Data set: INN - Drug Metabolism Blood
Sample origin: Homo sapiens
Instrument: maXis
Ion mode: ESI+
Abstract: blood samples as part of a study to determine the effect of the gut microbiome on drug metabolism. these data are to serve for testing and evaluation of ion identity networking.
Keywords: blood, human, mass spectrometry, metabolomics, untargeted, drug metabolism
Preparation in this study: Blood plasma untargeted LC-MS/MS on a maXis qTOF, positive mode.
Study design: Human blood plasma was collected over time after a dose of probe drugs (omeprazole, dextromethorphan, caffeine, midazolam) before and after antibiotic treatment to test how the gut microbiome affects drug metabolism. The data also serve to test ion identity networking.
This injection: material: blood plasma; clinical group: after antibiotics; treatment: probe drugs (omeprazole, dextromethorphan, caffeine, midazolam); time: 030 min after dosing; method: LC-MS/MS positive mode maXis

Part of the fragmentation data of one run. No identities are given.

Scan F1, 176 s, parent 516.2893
m/z       I(rel)
516.2825  999
343.1901  711
348.0827  328
240.1930  237
338.1929  231
385.0053  231
203.1402  220
144.0788  215
89.0629   209
321.1960  198

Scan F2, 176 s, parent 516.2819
m/z       I(rel)
516.2878  999
343.1881  525
199.0225  361
257.1904  248
303.1920  245
133.0845  183
258.1973  144
188.1008  135
340.0791  121
395.1316  119

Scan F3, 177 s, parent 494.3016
m/z       I(rel)
303.1974  999
257.1931  461
285.1901  225
321.2042  199
304.1955  175
458.1787  173
239.1737  133
245.1555  130
227.1419  124
322.1987  99

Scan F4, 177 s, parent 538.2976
m/z       I(rel)
538.2950  999
527.7997  178
199.1269  112
475.1544  107
81.0698   96
453.9202  84
355.1191  78
366.1890  75
389.1931  75
440.8825  75

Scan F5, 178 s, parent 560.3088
m/z       I(rel)
560.3126  999
557.8257  132
188.1216  126
558.3246  118
450.0739  107
454.9539  105
333.2407  99
385.2805  99
287.1089  97
425.9745  94

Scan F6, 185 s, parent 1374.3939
m/z       I(rel)
204.0858  999
274.0917  926
366.1458  697
168.0660  438
197.0445  328
1311.5875 328
167.0329  280
1344.1604 280
292.1032  274
1372.1620 271

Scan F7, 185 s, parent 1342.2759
m/z       I(rel)
204.0864  999
366.1373  993
274.0911  801
168.0660  519
138.0577  474
120.0819  444
1336.4506 328
1285.4095 292
658.2584  279
1239.7114 279

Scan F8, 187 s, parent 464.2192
m/z       I(rel)
464.2164  999
430.3044  223
297.1342  212
298.1269  188
280.9530  126
298.8581  126
297.1060  115
284.0996  112
451.0186  112
233.0827  106

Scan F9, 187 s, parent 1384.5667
m/z       I(rel)
204.0854  999
274.0941  731
366.1422  619
168.0638  329
196.0618  290
138.0572  287
1375.5504 287
1381.2073 281
1371.1598 271
367.1462  227

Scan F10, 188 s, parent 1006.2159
m/z       I(rel)
644.0146  999
403.2125  150
945.7585  100
645.0155  97
720.4056  83
966.8177  83
994.2000  81
197.0398  74
968.7219  72
197.0613  70

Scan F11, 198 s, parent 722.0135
m/z       I(rel)
86.0954   999
129.1022  625
104.0532  522
654.3528  483
209.1045  457
136.0761  448
110.0712  382
185.1639  370
120.0798  361
512.7695  315

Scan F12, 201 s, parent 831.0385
m/z       I(rel)
343.2091  999
187.1436  652
328.2238  395
215.1402  331
120.0793  241
344.2095  225
86.0966   204
427.2903  204
185.1689  199
428.2946  180

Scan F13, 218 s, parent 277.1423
m/z       I(rel)
277.1417  999
257.0031  103
251.2293  93
210.9644  88
212.9456  88
275.2677  73
99.9867   70
176.9405  68
217.9120  58
201.0479  40

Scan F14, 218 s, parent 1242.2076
m/z       I(rel)
1242.2097 999
1208.0773 992
288.1550  757
1227.6100 712
1237.3853 696
86.0967   689
1222.7410 674
1237.9910 674
1238.4076 628
1164.1517 613

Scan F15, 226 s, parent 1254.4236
m/z       I(rel)
416.2175  999
1254.4048 475
147.0733  439
288.1568  435
1140.2930 303
1252.4352 300
702.3297  280
248.1283  270
1246.4139 270
1250.9332 270

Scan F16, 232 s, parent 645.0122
m/z       I(rel)
645.0054  999
220.8814  589
383.4162  561
598.7191  561
409.3527  548
399.3426  534
501.2304  534
339.0356  506
133.0860  493
297.1307  493

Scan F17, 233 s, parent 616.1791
m/z       I(rel)
616.1757  999
557.1599  238
614.1788  90
393.9745  81
475.9871  78
559.1605  73
543.1555  70
497.1472  69
350.9580  63
200.9512  59

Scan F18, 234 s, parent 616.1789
m/z       I(rel)
616.1782  999
557.1574  172
498.1465  77
614.1824  56
274.9284  28
227.9281  21
558.1580  21
475.9919  19
167.0313  19
378.8625  18

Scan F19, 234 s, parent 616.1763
m/z       I(rel)
616.1771  999
557.1620  178
614.1747  67
498.1538  49
499.1483  39
558.1697  30
497.1424  24
484.1321  16
477.9893  15
599.2123  15

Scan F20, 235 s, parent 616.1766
m/z       I(rel)
616.1766  999
557.1636  128
614.1818  92
498.1475  91
558.1602  62
555.1794  17
552.9718  17
540.0075  16
499.1497  15
483.1258  13

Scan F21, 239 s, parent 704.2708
m/z       I(rel)
644.0120  999
645.0123  411
298.1162  101
133.0869  95
613.9020  90
704.2674  88
328.1683  84
645.0948  77
646.0157  75
471.2255  73

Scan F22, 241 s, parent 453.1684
m/z       I(rel)
453.1658  999
295.2100  101
159.1070  88
388.2277  84
411.2308  82
313.8032  77
128.9681  73
311.1977  66
410.8515  64
451.2012  62

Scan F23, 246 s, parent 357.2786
m/z       I(rel)
121.1010  999
275.2014  940
195.1419  787
243.2133  776
247.1755  682
338.2135  646
257.2275  611
343.2677  611
153.0905  541
339.2377  529

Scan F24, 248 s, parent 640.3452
m/z       I(rel)
556.3027  999
152.0778  964
502.8591  719
608.2661  683
449.1813  666
451.2282  648
527.5098  648
632.9727  631
496.2452  614
342.0999  596

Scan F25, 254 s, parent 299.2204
m/z       I(rel)
299.2217  999
235.8828  118
285.0387  103
282.2906  97
252.2341  94
129.9936  79
237.9801  79
263.2016  76
215.8944  64

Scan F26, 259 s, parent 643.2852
m/z       I(rel)
643.2800  999
595.0785  260
140.0707  254
283.0130  243
373.2970  220
623.2500  220
265.1663  215
463.2205  209
254.1371  198
117.0933  192

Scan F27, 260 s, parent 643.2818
m/z       I(rel)
643.2762  999
463.2228  688
265.2116  414
402.2713  385
102.0668  311
275.0920  303
311.2394  289
446.7512  289
283.0128  281
526.0527  281

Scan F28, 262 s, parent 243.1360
m/z       I(rel)
243.1375  999
113.0972  76
184.8917  67
202.1073  61

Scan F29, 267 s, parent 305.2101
m/z       I(rel)
305.2096  999
237.1402  129
219.8741  87
220.9118  85
183.8622  80
77.0046   76
261.1230  73
83.0878   71
300.9597  71
303.2744  71

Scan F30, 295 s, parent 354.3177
m/z       I(rel)
331.3070  999
354.3187  450
313.2915  348
332.3122  170
331.2187  156
117.0736  150
113.0799  136
314.2936  125
352.3603  110
113.1341  108
